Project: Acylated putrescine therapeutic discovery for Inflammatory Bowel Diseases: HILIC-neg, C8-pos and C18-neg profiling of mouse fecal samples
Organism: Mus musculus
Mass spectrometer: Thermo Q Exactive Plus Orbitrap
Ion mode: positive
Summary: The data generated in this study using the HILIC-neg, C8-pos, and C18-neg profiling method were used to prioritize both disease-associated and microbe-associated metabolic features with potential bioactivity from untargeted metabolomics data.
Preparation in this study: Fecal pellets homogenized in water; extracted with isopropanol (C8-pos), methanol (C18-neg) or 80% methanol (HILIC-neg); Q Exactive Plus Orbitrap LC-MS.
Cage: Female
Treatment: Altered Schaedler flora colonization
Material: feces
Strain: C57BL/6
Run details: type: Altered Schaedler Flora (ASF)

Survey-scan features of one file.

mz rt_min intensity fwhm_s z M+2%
302.938 5.53 1.9e5 7 - -
739.501 5.53 7.3e5 5 1 -
458.399 5.53 5.0e5 5 1 -
250.178 5.53 4.6e5 5 1 -
729.528 5.53 1.9e5 4 1 -
429.252 5.53 1.8e5 4 - -
252.046 5.54 2.0e5 9 - -
383.256 5.54 1.0e6 5 1 8
711.575 5.54 7.6e5 3 1 14
356.279 5.54 3.3e5 5 - -
587.402 5.54 2.6e5 6 1 -
687.997 5.54 2.2e5 6 2 -
697.559 5.55 9.0e5 5 1 12
253.253 5.55 3.7e5 4 1 -
493.692 5.55 2.0e5 5 - -
376.342 5.56 7.7e5 5 1 -
249.185 5.56 3.5e5 8 1 -
402.338 5.56 2.9e5 5 1 -
494.421 5.57 2.5e5 4 - -
665.481 5.57 1.9e5 8 2 -
393.278 5.58 4.4e5 6 1 -
238.067 5.58 4.3e5 23 - -
557.382 5.58 2.2e5 6 3 -
761.483 5.58 1.9e5 3 1 -
307.261 5.59 3.1e5 3 1 -
435.269 5.59 2.4e5 3 - -
572.369 5.59 2.0e5 3 1 -
562.724 5.59 1.8e5 3 3 -
446.371 5.60 5.4e5 6 1 -
412.379 5.60 3.3e5 3 1 -
431.170 5.60 2.9e5 7 1 -
325.211 5.60 2.8e5 3 1 -
374.307 5.60 5.3e5 4 - -
557.047 5.61 2.7e5 6 - -
313.205 5.61 2.3e5 5 1 -
354.232 5.61 2.1e5 4 - -
295.194 5.61 1.0e6 5 1 -
355.216 5.61 8.1e5 4 1 -
573.417 5.61 7.4e5 3 1 -
327.221 5.61 5.8e5 4 1 -
377.197 5.61 4.4e5 4 1 -
421.254 5.61 4.4e5 4 1 -
341.200 5.61 3.9e5 5 1 -
641.404 5.61 3.7e5 4 1 -
851.639 5.61 2.5e5 3 1 -
369.199 5.61 2.5e5 3 - -
379.263 5.62 5.8e5 5 - -
278.245 5.62 5.5e5 5 - -
324.290 5.62 4.4e5 4 - -
351.227 5.62 2.6e5 3 1 -
635.388 5.62 2.3e5 3 1 -
329.245 5.62 3.1e5 3 1 -
350.305 5.62 2.5e5 6 1 -
371.316 5.62 1.8e5 5 - -
491.292 5.63 1.0e6 3 1 -
513.274 5.63 4.1e5 3 1 -
266.173 5.63 1.0e6 8 - -
328.321 5.63 4.0e5 4 1 -
577.733 5.63 3.6e5 7 - -
419.352 5.63 2.6e5 8 - -
598.489 5.63 2.2e5 4 1 -
554.463 5.63 2.2e5 5 1 -
522.335 5.63 2.0e5 3 1 -
368.316 5.63 2.0e5 22 - -
475.298 5.63 1.9e5 5 1 -
237.075 5.64 1.1e6 23 - -
256.227 5.64 3.0e5 11 - -
492.324 5.64 2.3e5 5 - -
571.722 5.64 1.9e5 7 3 -
499.157 5.64 1.9e5 8 - -
466.411 5.65 1.8e5 6 1 -
578.067 5.65 1.8e5 7 - -
441.334 5.65 1.0e6 5 1 -
510.437 5.65 1.9e5 6 1 -
402.346 5.66 3.4e5 5 - -
243.195 5.66 3.0e5 7 - -
592.074 5.66 2.8e5 6 - -
771.645 5.66 1.8e5 3 1 -
362.303 5.66 3.6e5 5 1 -
450.394 5.66 2.6e5 5 - -
250.178 5.67 7.7e5 5 1 -
577.398 5.67 4.0e5 6 - -
317.305 5.67 3.9e5 5 1 -
315.289 5.67 2.8e5 4 1 -
592.408 5.67 2.4e5 5 - -
221.175 5.67 2.3e5 5 - -
259.190 5.67 1.9e5 5 - -
607.084 5.67 1.9e5 10 - -
424.283 5.67 8.6e5 4 1 -
669.614 5.67 2.4e5 4 1 -
793.628 5.67 2.1e5 3 1 -
557.066 5.68 3.0e5 4 3 -
691.597 5.68 2.1e5 3 1 -
399.251 5.68 8.9e5 6 1 5
542.390 5.68 2.6e5 7 3 -
527.715 5.69 2.9e5 6 3 -
572.076 5.69 2.1e5 4 - -
280.188 5.69 2.0e5 7 - -
343.332 5.69 1.9e5 5 - -
637.558 5.69 2.7e5 5 1 -
